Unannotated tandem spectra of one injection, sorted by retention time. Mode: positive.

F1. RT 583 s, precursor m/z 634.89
	226.95[100%]
	158.97[26%]
	227.96[23%]
	294.93[14%]
	516.86[10%]
	362.92[9%]
	632.45[9%]
	160.07[9%]
	214.14[9%]
	431.17[9%]
	452.91[8%]
	526.29[8%]
	513.41[8%]
	132.96[8%]
	502.89[7%]
	228.95[7%]
	586.87[7%]
	430.92[7%]

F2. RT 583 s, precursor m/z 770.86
	226.95[100%]
	362.93[48%]
	430.91[20%]
	294.94[17%]
	566.90[13%]
	655.73[10%]
	472.91[9%]
	200.95[9%]
	294.90[9%]
	433.90[8%]
	244.97[8%]
	707.43[8%]
	197.12[8%]
	448.93[8%]
	444.93[8%]
	158.97[7%]
	229.39[7%]
	336.93[7%]

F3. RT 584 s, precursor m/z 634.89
	226.95[100%]
	158.96[20%]
	228.96[10%]
	362.94[9%]
	200.96[9%]
	184.07[7%]
	434.90[6%]
	227.95[6%]
	294.94[6%]
	362.85[6%]
	414.29[6%]
	496.34[6%]
	631.49[6%]
	223.08[5%]
	590.95[5%]
	305.20[5%]
	277.18[5%]
	336.92[5%]

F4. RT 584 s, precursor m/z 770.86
	226.95[100%]
	362.93[77%]
	498.91[30%]
	430.91[29%]
	158.97[25%]
	184.07[22%]
	294.94[22%]
	413.27[18%]
	270.98[16%]
	336.94[16%]
	543.31[15%]
	243.94[14%]
	227.95[13%]
	258.91[13%]
	770.49[13%]
	276.93[12%]
	432.93[12%]
	637.78[12%]

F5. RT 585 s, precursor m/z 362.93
	158.97[100%]
	226.95[34%]
	363.24[29%]
	179.15[21%]
	347.17[14%]
	361.20[14%]
	269.30[13%]
	258.15[13%]
	334.19[13%]
	119.09[13%]
	361.23[13%]
	300.88[12%]
	91.05[12%]
	361.27[12%]
	232.07[11%]
	289.26[11%]
	161.26[10%]
	361.15[10%]

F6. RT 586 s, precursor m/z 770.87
	226.95[100%]
	430.92[63%]
	362.93[53%]
	294.94[38%]
	158.97[35%]
	227.95[22%]
	498.91[17%]
	175.95[14%]
	610.73[14%]
	430.85[13%]
	432.84[13%]
	394.89[12%]
	296.99[12%]
	559.79[12%]
	310.91[12%]
	333.13[12%]
	431.93[12%]
	437.17[12%]

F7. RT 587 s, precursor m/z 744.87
	336.93[100%]
	200.95[84%]
	404.92[40%]
	158.96[37%]
	268.97[28%]
	264.93[24%]
	226.95[23%]
	333.95[23%]
	434.94[21%]
	270.97[19%]
	379.91[19%]
	315.90[18%]
	666.82[18%]
	197.97[17%]
	337.93[17%]
	582.88[17%]
	500.84[16%]
	243.95[16%]

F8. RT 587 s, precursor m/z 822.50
	822.48[100%]
	226.95[38%]
	401.18[23%]
	158.96[23%]
	530.87[21%]
	624.79[20%]
	184.07[18%]
	122.93[18%]
	537.31[18%]
	416.87[17%]
	294.94[17%]
	558.90[17%]
	200.95[16%]
	670.72[16%]
	554.33[16%]
	582.85[16%]
	645.74[16%]
	689.59[16%]

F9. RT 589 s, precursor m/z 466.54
	466.53[100%]
	194.15[15%]
	466.45[15%]
	158.97[13%]
	464.32[13%]
	226.95[12%]
	284.88[12%]
	229.01[12%]
	329.25[11%]
	331.17[10%]
	342.27[10%]
	129.99[9%]
	189.84[9%]
	214.25[8%]
	312.87[8%]
	408.39[8%]
	330.25[7%]
	464.37[4%]

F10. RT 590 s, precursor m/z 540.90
	200.95[100%]
	156.14[11%]
	242.24[11%]
	135.01[10%]
	490.84[10%]
	403.27[10%]
	235.12[9%]
	420.88[9%]
	134.02[8%]
	336.78[8%]
	203.37[8%]
	494.82[8%]
	353.21[8%]
	255.16[7%]
	295.94[7%]
	455.31[7%]
	158.96[7%]
	132.96[7%]

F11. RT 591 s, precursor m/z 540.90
	200.95[100%]
	336.92[14%]
	352.92[13%]
	394.19[13%]
	267.12[13%]
	539.34[13%]
	521.32[12%]
	290.89[11%]
	416.27[11%]
	539.22[11%]
	158.96[10%]
	474.44[10%]
	363.94[10%]
	494.81[10%]
	319.16[9%]
	135.00[9%]
	226.96[9%]
	404.86[9%]

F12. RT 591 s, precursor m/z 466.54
	466.54[100%]
	466.48[14%]
	466.61[14%]
	197.98[13%]
	209.08[13%]
	215.26[13%]
	264.93[12%]
	350.90[12%]
	300.19[12%]
	174.94[11%]
	226.95[11%]
	140.15[10%]
	277.18[10%]
	256.26[10%]
	158.96[10%]
	334.28[10%]
	242.28[9%]
	432.27[9%]

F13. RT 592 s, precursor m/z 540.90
	200.95[100%]
	226.95[27%]
	230.93[11%]
	90.98[10%]
	158.96[10%]
	256.26[9%]
	336.95[8%]
	398.88[8%]
	242.94[8%]
	247.92[8%]
	135.01[8%]
	203.07[8%]
	268.95[8%]
	539.35[7%]
	410.16[7%]
	339.94[7%]
	353.03[7%]
	265.96[7%]

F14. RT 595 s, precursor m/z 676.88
	200.95[100%]
	226.95[62%]
	336.93[59%]
	270.98[21%]
	266.92[13%]
	582.89[13%]
	271.98[12%]
	135.00[12%]
	158.97[11%]
	403.84[11%]
	466.55[10%]
	221.12[10%]
	364.86[10%]
	405.29[10%]
	268.94[9%]
	676.92[9%]
	404.92[9%]
	544.85[9%]

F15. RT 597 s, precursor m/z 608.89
	200.95[100%]
	226.95[33%]
	336.93[18%]
	404.91[10%]
	135.01[10%]
	417.35[9%]
	158.97[8%]
	463.29[8%]
	201.96[8%]
	227.95[8%]
	488.84[8%]
	268.93[7%]
	265.96[7%]
	221.98[6%]
	266.95[6%]
	606.37[6%]
	270.98[6%]
	608.54[6%]

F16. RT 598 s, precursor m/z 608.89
	200.95[100%]
	336.93[24%]
	270.98[17%]
	226.96[12%]
	265.98[11%]
	268.94[9%]
	129.99[8%]
	333.95[8%]
	121.07[8%]
	539.41[8%]
	265.97[7%]
	282.29[7%]
	135.00[7%]
	158.97[7%]
	591.79[7%]
	388.84[7%]
	291.10[7%]
	367.07[7%]

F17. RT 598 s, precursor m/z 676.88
	336.93[100%]
	404.91[65%]
	472.90[30%]
	226.95[24%]
	270.98[20%]
	200.96[17%]
	133.99[15%]
	406.96[15%]
	158.97[15%]
	333.88[15%]
	401.94[14%]
	392.86[14%]
	242.93[13%]
	677.09[13%]
	643.24[13%]
	541.91[13%]
	221.16[12%]
	216.08[12%]

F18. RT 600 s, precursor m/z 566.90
	226.95[100%]
	158.96[44%]
	90.98[11%]
	227.97[9%]
	502.88[7%]
	368.89[6%]
	299.09[6%]
	390.84[6%]
	160.97[5%]
	566.82[5%]
	228.95[5%]
	280.91[5%]
	362.94[5%]
	174.96[4%]
	201.05[4%]
	298.92[4%]
	78.39[4%]
	226.55[4%]

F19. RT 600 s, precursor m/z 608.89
	200.95[100%]
	336.93[22%]
	158.97[17%]
	226.95[15%]
	268.94[13%]
	135.05[10%]
	563.39[10%]
	466.86[9%]
	242.94[9%]
	328.91[9%]
	249.19[9%]
	70.23[9%]
	135.01[9%]
	270.98[8%]
	252.87[8%]
	338.97[8%]
	197.97[8%]
	202.96[8%]

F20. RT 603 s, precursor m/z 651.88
	226.95[100%]
	158.96[36%]
	294.93[30%]
	200.96[30%]
	176.93[27%]
	495.13[23%]
	244.98[22%]
	174.95[22%]
	615.73[20%]
	379.91[20%]
	228.96[19%]
	366.90[18%]
	312.97[18%]
	649.47[18%]
	243.94[18%]
	372.90[17%]
	244.93[16%]
	641.78[16%]

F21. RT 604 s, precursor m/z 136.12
	121.09[100%]
	120.08[51%]
	136.11[30%]
	106.07[26%]
	122.09[16%]
	134.10[9%]
	94.07[5%]
	77.42[5%]
	107.07[4%]
	118.06[4%]
	104.05[4%]
	132.07[4%]

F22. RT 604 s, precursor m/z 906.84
	430.91[100%]
	498.90[76%]
	226.95[52%]
	566.88[45%]
	362.93[33%]
	294.94[24%]
	158.97[24%]
	441.19[19%]
	702.87[17%]
	725.76[17%]
	186.42[17%]
	135.01[16%]
	394.91[15%]
	189.05[15%]
	395.92[14%]
	90.98[14%]
	635.79[14%]
	465.34[13%]

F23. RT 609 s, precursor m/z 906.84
	362.92[100%]
	430.92[99%]
	226.95[83%]
	498.90[73%]
	158.97[42%]
	566.90[21%]
	735.91[18%]
	825.27[18%]
	227.34[17%]
	643.99[17%]
	619.39[17%]
	197.98[16%]
	689.80[16%]
	786.70[16%]
	295.94[16%]
	363.93[16%]
	634.88[15%]
	836.42[15%]

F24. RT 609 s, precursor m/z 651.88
	226.95[100%]
	242.92[50%]
	243.94[47%]
	158.96[32%]
	311.13[22%]
	128.95[21%]
	349.20[21%]
	135.01[20%]
	427.17[20%]
	364.29[18%]
	600.81[18%]
	242.94[18%]
	513.33[17%]
	107.97[17%]
	585.37[17%]
	244.97[16%]
	648.51[16%]
	310.93[16%]

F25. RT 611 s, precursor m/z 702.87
	226.95[100%]
	362.93[27%]
	294.94[17%]
	430.92[13%]
	158.97[11%]
	265.96[9%]
	227.96[7%]
	221.15[6%]
	519.89[5%]
	366.91[5%]
	369.21[5%]
	641.86[5%]
	227.45[4%]
	358.22[4%]
	700.46[4%]
	483.31[4%]
	520.79[4%]
	692.83[4%]

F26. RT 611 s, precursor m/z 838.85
	430.91[100%]
	362.93[51%]
	226.95[37%]
	294.94[17%]
	158.96[12%]
	498.89[10%]
	566.88[10%]
	584.81[9%]
	538.78[9%]
	524.83[8%]
	137.01[8%]
	567.89[8%]
	265.96[7%]
	465.21[7%]
	582.89[7%]
	669.85[7%]
	432.93[7%]
	683.41[7%]

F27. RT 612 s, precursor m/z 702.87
	226.95[100%]
	362.93[45%]
	294.94[10%]
	430.91[8%]
	158.97[7%]
	227.95[7%]
	394.88[4%]

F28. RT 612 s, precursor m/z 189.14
	134.10[100%]
	149.12[24%]
	150.12[21%]
	121.11[18%]
	187.13[18%]
	120.08[16%]
	159.09[14%]
	174.12[14%]
	161.06[12%]
	135.11[10%]
	189.14[10%]
	112.85[9%]
	134.30[9%]
	149.29[9%]
	149.15[9%]
	135.74[8%]
	148.86[8%]
	118.07[7%]

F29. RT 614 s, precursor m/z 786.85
	226.95[100%]
	446.91[53%]
	200.95[39%]
	242.93[29%]
	430.90[28%]
	379.91[25%]
	158.96[24%]
	378.92[20%]
	301.23[19%]
	466.87[18%]
	534.87[17%]
	622.85[17%]
	624.83[16%]
	337.95[16%]
	375.93[16%]
	540.89[15%]
	582.88[15%]
	184.08[15%]

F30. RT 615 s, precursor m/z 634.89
	226.95[100%]
	158.96[12%]
	362.93[10%]
	195.10[4%]

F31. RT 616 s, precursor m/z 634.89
	226.95[100%]
	158.97[43%]
	294.94[13%]
	107.97[6%]
	159.98[6%]
	557.47[6%]
	281.14[5%]
	430.91[5%]
	431.16[5%]
	270.98[5%]
	303.22[5%]
	362.93[5%]
	504.95[5%]
	148.98[5%]
	227.95[5%]
	366.90[5%]
	355.37[4%]
	217.03[4%]

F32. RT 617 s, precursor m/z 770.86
	226.95[100%]
	430.92[55%]
	362.93[45%]
	228.96[16%]
	294.94[15%]
	158.97[15%]
	498.90[15%]
	556.85[11%]
	303.94[9%]
	363.94[9%]
	276.94[8%]
	362.98[8%]
	362.85[8%]
	427.21[8%]
	337.93[7%]
	227.96[7%]
	325.02[7%]
	488.88[6%]

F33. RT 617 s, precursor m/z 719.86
	378.92[100%]
	362.92[48%]
	294.94[45%]
	466.87[44%]
	310.93[42%]
	242.93[40%]
	226.95[38%]
	371.25[38%]
	380.95[38%]
	244.97[37%]
	243.94[33%]
	311.93[33%]
	719.50[32%]
	221.11[31%]
	534.85[31%]
	158.96[28%]
	381.31[28%]
	679.80[28%]

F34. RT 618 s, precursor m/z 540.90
	200.95[100%]
	158.96[24%]
	226.95[24%]
	119.53[16%]
	129.99[14%]
	539.32[14%]
	171.97[13%]
	249.11[13%]
	132.99[13%]
	135.00[12%]
	268.94[12%]
	174.94[11%]
	539.36[11%]
	398.90[11%]
	136.01[10%]
	271.11[10%]
	270.99[10%]
	540.86[9%]

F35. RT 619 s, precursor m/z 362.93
	158.96[100%]
	226.95[59%]
	90.98[56%]
	363.25[34%]
	179.14[26%]
	193.00[25%]
	336.91[24%]
	361.27[23%]
	159.97[22%]
	123.08[22%]
	119.09[20%]
	180.15[20%]
	233.19[19%]
	363.16[17%]
	360.29[17%]
	232.06[16%]
	227.95[14%]
	282.88[13%]

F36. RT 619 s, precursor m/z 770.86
	226.95[100%]
	362.92[88%]
	430.91[46%]
	158.96[33%]
	255.14[12%]
	352.18[12%]
	498.92[11%]
	309.09[11%]
	499.83[10%]
	420.88[10%]
	362.97[10%]
	439.16[10%]
	537.84[10%]
	634.87[10%]
	184.07[10%]
	294.94[10%]
	364.18[10%]
	227.95[9%]

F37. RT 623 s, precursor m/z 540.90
	200.95[100%]
	226.95[11%]
	198.98[11%]
	266.92[10%]
	539.27[9%]
	267.12[9%]
	198.95[9%]
	160.97[9%]
	326.89[8%]
	129.99[8%]
	541.13[8%]
	336.93[8%]
	135.00[7%]
	241.10[7%]
	378.92[7%]
	135.02[7%]
	201.96[7%]
	227.98[7%]

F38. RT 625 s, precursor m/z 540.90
	200.95[100%]
	135.00[17%]
	422.84[12%]
	481.40[11%]
	129.99[11%]
	265.96[11%]
	473.33[11%]
	128.95[11%]
	198.98[11%]
	162.95[10%]
	243.94[10%]
	398.87[10%]
	413.28[9%]
	181.09[8%]
	226.97[8%]
	257.14[8%]
	158.97[8%]
	363.92[8%]

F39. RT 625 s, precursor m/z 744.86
	336.93[100%]
	200.95[77%]
	226.95[75%]
	404.91[69%]
	158.97[29%]
	270.98[28%]
	362.93[28%]
	521.87[25%]
	310.93[24%]
	484.28[22%]
	267.97[21%]
	538.68[20%]
	401.16[19%]
	419.39[19%]
	348.02[19%]
	384.20[19%]
	150.13[18%]
	265.10[18%]

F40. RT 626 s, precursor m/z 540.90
	200.95[100%]
	129.99[25%]
	158.96[13%]
	184.97[10%]
	246.85[10%]
	248.15[9%]
	343.22[9%]
	355.20[9%]
	135.00[8%]
	197.98[8%]
	209.07[8%]
	266.99[8%]
	201.96[7%]
	203.60[7%]
	384.20[7%]
	539.35[7%]
	526.21[7%]
	533.35[6%]

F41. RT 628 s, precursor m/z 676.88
	336.93[100%]
	404.91[67%]
	472.91[43%]
	158.97[37%]
	405.92[34%]
	226.95[29%]
	200.95[28%]
	362.93[25%]
	541.90[24%]
	540.89[20%]
	270.98[19%]
	381.30[19%]
	474.95[17%]
	545.96[17%]
	674.46[17%]
	265.95[17%]
	337.93[17%]
	469.94[17%]

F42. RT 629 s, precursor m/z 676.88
	336.93[100%]
	404.92[94%]
	226.95[65%]
	472.90[46%]
	200.95[41%]
	265.96[36%]
	337.93[28%]
	268.93[22%]
	129.99[20%]
	577.19[20%]
	541.83[19%]
	135.00[17%]
	540.38[17%]
	474.93[17%]
	362.93[16%]
	447.89[16%]
	515.95[16%]
	566.91[16%]

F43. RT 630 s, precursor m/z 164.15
	135.10[100%]
	134.10[76%]
	148.11[28%]
	149.12[27%]
	146.09[22%]
	91.05[21%]
	164.14[19%]
	120.08[19%]
	136.11[18%]
	107.07[13%]
	121.09[13%]
	103.05[11%]
	137.11[11%]
	149.09[11%]
	106.06[11%]
	93.07[9%]
	122.10[9%]
	123.09[9%]

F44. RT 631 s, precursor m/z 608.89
	336.93[100%]
	200.95[69%]
	226.95[49%]
	404.91[44%]
	472.92[22%]
	135.01[19%]
	228.95[18%]
	158.97[18%]
	401.96[16%]
	406.96[16%]
	241.06[15%]
	201.05[15%]
	605.36[14%]
	253.10[14%]
	582.87[14%]
	451.87[13%]
	215.03[13%]
	540.85[13%]

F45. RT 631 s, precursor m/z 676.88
	200.95[100%]
	226.96[45%]
	336.93[44%]
	270.98[33%]
	265.96[18%]
	404.91[16%]
	135.01[16%]
	240.17[13%]
	266.99[12%]
	305.17[12%]
	184.07[12%]
	200.98[12%]
	252.15[11%]
	271.99[11%]
	362.92[11%]
	378.91[10%]
	453.32[10%]
	611.25[10%]

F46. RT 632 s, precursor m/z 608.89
	200.95[100%]
	158.96[20%]
	226.95[19%]
	129.99[16%]
	201.96[14%]
	336.93[11%]
	404.92[11%]
	387.32[10%]
	197.98[9%]
	249.15[9%]
	95.08[9%]
	135.01[9%]
	446.90[9%]
	401.95[9%]
	132.99[9%]
	265.97[9%]
	378.91[9%]
	295.08[8%]

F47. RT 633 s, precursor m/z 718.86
	226.95[100%]
	243.95[66%]
	200.96[57%]
	378.92[34%]
	239.96[26%]
	624.84[25%]
	498.91[24%]
	398.87[22%]
	644.82[22%]
	270.99[20%]
	343.23[20%]
	330.88[19%]
	447.91[19%]
	337.06[19%]
	380.85[19%]
	612.85[19%]
	294.94[18%]
	362.93[18%]

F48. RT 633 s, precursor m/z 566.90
	226.95[100%]
	158.97[45%]
	228.95[12%]
	90.98[7%]
	227.96[6%]
	215.14[6%]
	566.63[5%]
	175.03[5%]
	197.98[4%]
	319.17[4%]
	223.10[4%]
	238.13[4%]
	108.41[4%]

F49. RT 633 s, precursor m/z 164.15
	135.10[100%]
	134.10[62%]
	136.11[28%]
	149.12[26%]
	148.11[23%]
	133.08[22%]
	164.14[20%]
	121.09[13%]
	131.08[13%]
	120.08[11%]
	134.07[11%]
	94.07[10%]
	146.10[9%]
	118.07[9%]
	106.07[9%]
	110.10[9%]
	150.12[8%]
	136.06[7%]

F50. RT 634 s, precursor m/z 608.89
	200.95[100%]
	226.95[28%]
	336.93[22%]
	270.98[20%]
	129.99[18%]
	265.96[16%]
	404.93[16%]
	606.41[11%]
	107.96[11%]
	199.02[11%]
	370.88[11%]
	605.43[10%]
	339.03[10%]
	311.30[10%]
	541.40[10%]
	249.08[10%]
	338.87[10%]
	434.90[10%]

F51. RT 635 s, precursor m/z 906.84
	498.90[100%]
	430.92[97%]
	226.95[77%]
	362.93[63%]
	158.96[38%]
	634.89[38%]
	566.88[37%]
	431.92[34%]
	500.96[23%]
	770.86[22%]
	630.87[22%]
	159.97[18%]
	472.91[18%]
	774.55[17%]
	703.87[17%]
	282.97[16%]
	295.97[16%]
	311.94[16%]

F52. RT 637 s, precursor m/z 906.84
	362.93[100%]
	430.92[91%]
	226.95[69%]
	498.90[66%]
	566.89[55%]
	158.97[28%]
	431.92[26%]
	702.86[23%]
	634.87[20%]
	270.98[18%]
	568.90[17%]
	881.85[17%]
	381.04[16%]
	442.87[16%]
	857.33[16%]
	423.89[15%]
	567.88[15%]
	90.98[15%]

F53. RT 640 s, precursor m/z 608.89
	336.93[100%]
	200.95[34%]
	226.95[33%]
	158.96[25%]
	404.92[23%]
	265.96[15%]
	413.85[13%]
	337.93[11%]
	452.89[10%]
	244.98[10%]
	198.11[10%]
	181.91[9%]
	338.04[9%]
	200.98[9%]
	311.11[9%]
	606.37[9%]
	473.11[9%]
	338.99[9%]

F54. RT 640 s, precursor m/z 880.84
	226.95[100%]
	336.93[37%]
	540.89[31%]
	472.90[30%]
	404.91[29%]
	566.88[28%]
	294.94[25%]
	200.96[24%]
	688.36[23%]
	473.91[21%]
	158.97[20%]
	175.03[20%]
	398.14[19%]
	682.83[19%]
	537.89[19%]
	265.97[19%]
	610.89[18%]
	369.20[18%]

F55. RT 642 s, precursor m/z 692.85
	226.95[100%]
	216.93[38%]
	158.97[37%]
	362.92[34%]
	352.91[30%]
	544.86[22%]
	123.08[21%]
	404.92[21%]
	336.96[21%]
	265.96[20%]
	623.81[18%]
	200.96[18%]
	49.57[17%]
	525.08[17%]
	690.41[17%]
	230.93[17%]
	286.87[17%]
	347.19[17%]

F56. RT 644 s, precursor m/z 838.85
	430.92[100%]
	362.93[79%]
	226.95[61%]
	498.90[26%]
	566.89[22%]
	294.94[21%]
	634.88[16%]
	431.92[13%]
	158.96[9%]
	502.87[9%]
	309.98[9%]
	310.92[9%]
	365.92[8%]
	107.97[8%]
	242.93[8%]
	336.93[8%]
	702.85[8%]
	270.98[8%]

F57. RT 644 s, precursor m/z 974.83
	430.91[100%]
	566.89[70%]
	498.90[40%]
	362.93[39%]
	226.95[33%]
	760.78[24%]
	634.88[21%]
	419.15[17%]
	851.71[16%]
	864.72[16%]
	282.95[16%]
	369.20[16%]
	472.91[15%]
	404.92[15%]
	309.13[14%]
	461.36[14%]
	567.91[14%]
	635.89[14%]

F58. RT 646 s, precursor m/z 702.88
	226.95[100%]
	362.93[30%]
	158.96[22%]
	430.91[10%]
	294.94[9%]
	343.22[6%]
	227.96[5%]

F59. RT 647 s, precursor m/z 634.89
	226.95[100%]
	158.96[30%]
	362.93[10%]
	430.92[7%]
	294.94[7%]
	227.95[7%]
	599.40[5%]

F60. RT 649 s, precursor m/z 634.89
	226.95[100%]
	158.96[19%]
	294.94[10%]
	362.93[7%]
	227.96[5%]

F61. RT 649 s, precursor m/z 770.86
	226.95[100%]
	362.93[93%]
	430.92[86%]
	294.94[25%]
	158.96[19%]
	363.93[14%]
	431.92[11%]
	634.86[9%]
	432.96[9%]
	244.96[8%]
	559.52[8%]
	573.87[8%]
	450.89[8%]
	498.91[8%]
	227.95[8%]
	430.99[8%]
	566.90[8%]
	129.99[8%]

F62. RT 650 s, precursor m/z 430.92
	158.96[100%]
	226.95[45%]
	90.98[20%]
	165.06[9%]
	431.23[9%]
	159.97[9%]
	159.00[8%]
	133.09[7%]
	165.09[7%]
	312.30[7%]
	228.11[7%]
	244.07[7%]
	179.07[7%]
	177.12[6%]
	429.15[6%]
	431.32[6%]
	308.90[6%]
	411.18[6%]

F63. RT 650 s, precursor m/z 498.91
	158.96[100%]
	226.95[60%]
	227.96[17%]
	160.97[9%]
	162.94[8%]
	170.05[8%]
	125.13[8%]
	159.02[7%]
	499.26[7%]
	159.97[7%]
	78.37[7%]
	496.55[7%]
	360.32[6%]
	362.92[6%]
	230.93[6%]
	294.94[6%]
	368.13[6%]
	372.06[6%]

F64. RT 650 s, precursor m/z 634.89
	226.95[100%]
	158.97[13%]
	362.93[10%]
	227.95[6%]

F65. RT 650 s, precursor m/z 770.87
	226.95[100%]
	362.93[75%]
	430.91[26%]
	158.97[19%]
	294.94[19%]
	431.92[8%]
	226.98[8%]
	364.93[8%]
	363.93[7%]
	212.99[6%]
	421.91[6%]
	216.97[6%]
	636.78[5%]
	90.97[5%]
	515.44[5%]
	186.62[5%]
	227.95[5%]
	500.97[5%]

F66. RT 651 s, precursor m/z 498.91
	158.96[100%]
	226.95[56%]
	159.97[13%]
	411.83[8%]
	90.98[7%]
	341.87[7%]
	162.05[7%]
	249.16[6%]
	497.35[6%]
	445.23[6%]
	174.94[5%]
	496.83[5%]
	265.95[5%]
	294.94[5%]
	227.95[5%]
	298.93[5%]
	496.24[5%]
	434.88[5%]

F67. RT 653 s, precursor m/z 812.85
	336.93[100%]
	226.95[90%]
	150.13[34%]
	430.91[32%]
	404.92[30%]
	270.98[30%]
	472.91[28%]
	158.96[25%]
	379.92[25%]
	453.17[23%]
	337.93[20%]
	364.92[19%]
	556.81[19%]
	227.96[18%]
	381.30[18%]
	787.87[18%]
	366.94[17%]
	401.94[17%]

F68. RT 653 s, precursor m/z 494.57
	494.57[100%]
	216.93[26%]
	309.19[14%]
	200.05[14%]
	386.19[13%]
	112.96[13%]
	351.19[13%]
	270.33[12%]
	350.94[12%]
	330.88[12%]
	253.15[12%]
	427.20[12%]
	224.91[11%]
	221.14[11%]
	427.25[11%]
	158.97[11%]
	196.13[11%]
	226.95[11%]

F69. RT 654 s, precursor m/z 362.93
	158.96[100%]
	226.95[32%]
	363.25[25%]
	129.99[22%]
	90.98[21%]
	91.05[18%]
	148.12[18%]
	230.06[17%]
	119.09[17%]
	229.86[17%]
	123.08[16%]
	363.20[15%]
	361.27[11%]
	231.06[10%]
	160.97[9%]
	250.02[8%]
	159.69[7%]
	123.90[6%]

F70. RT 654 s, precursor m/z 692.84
	226.95[100%]
	216.92[46%]
	352.90[43%]
	294.94[30%]
	336.92[25%]
	158.97[22%]
	200.95[22%]
	362.93[19%]
	214.99[16%]
	268.93[16%]
	337.98[16%]
	298.92[15%]
	361.26[14%]
	476.99[14%]
	115.08[14%]
	420.88[14%]
	434.89[14%]
	311.30[13%]

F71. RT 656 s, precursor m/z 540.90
	200.95[100%]
	336.93[81%]
	541.11[19%]
	270.98[19%]
	265.96[17%]
	337.93[14%]
	135.00[13%]
	226.95[12%]
	263.12[12%]
	398.89[11%]
	210.95[11%]
	434.90[11%]
	255.58[11%]
	338.95[11%]
	366.89[10%]
	267.97[10%]
	256.17[10%]
	499.29[10%]

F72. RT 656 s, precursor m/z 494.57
	494.57[100%]
	158.96[14%]
	226.95[11%]
	288.89[11%]
	461.21[11%]
	295.15[11%]
	135.00[10%]
	269.94[10%]
	242.92[9%]
	494.29[9%]
	249.11[9%]
	358.90[9%]
	492.25[9%]
	208.96[9%]
	348.90[9%]
	404.92[9%]
	429.19[9%]
	136.00[8%]

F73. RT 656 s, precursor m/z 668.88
	226.95[100%]
	430.91[55%]
	190.92[30%]
	158.97[22%]
	364.22[20%]
	263.09[19%]
	616.57[18%]
	665.92[18%]
	336.93[18%]
	132.99[18%]
	372.01[18%]
	397.24[17%]
	665.27[17%]
	505.86[17%]
	244.98[17%]
	228.97[16%]
	528.84[16%]
	627.89[16%]

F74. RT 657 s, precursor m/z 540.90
	200.95[100%]
	226.96[21%]
	336.93[13%]
	158.96[12%]
	176.93[10%]
	230.93[9%]
	159.97[9%]
	540.60[9%]
	137.06[9%]
	166.09[9%]
	324.91[8%]
	159.04[8%]
	239.96[8%]
	129.98[8%]
	539.27[8%]
	265.96[8%]
	219.25[8%]
	538.58[7%]

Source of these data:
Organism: Acropora yongei
Mass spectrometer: maXis
Extract: 70% methanol
Material: coral tissue extract
Method: C18 UPLC, positive ESI, maXis Q-TOF
Project: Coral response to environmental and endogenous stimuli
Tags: coral, bleaching, growth, ontogeny
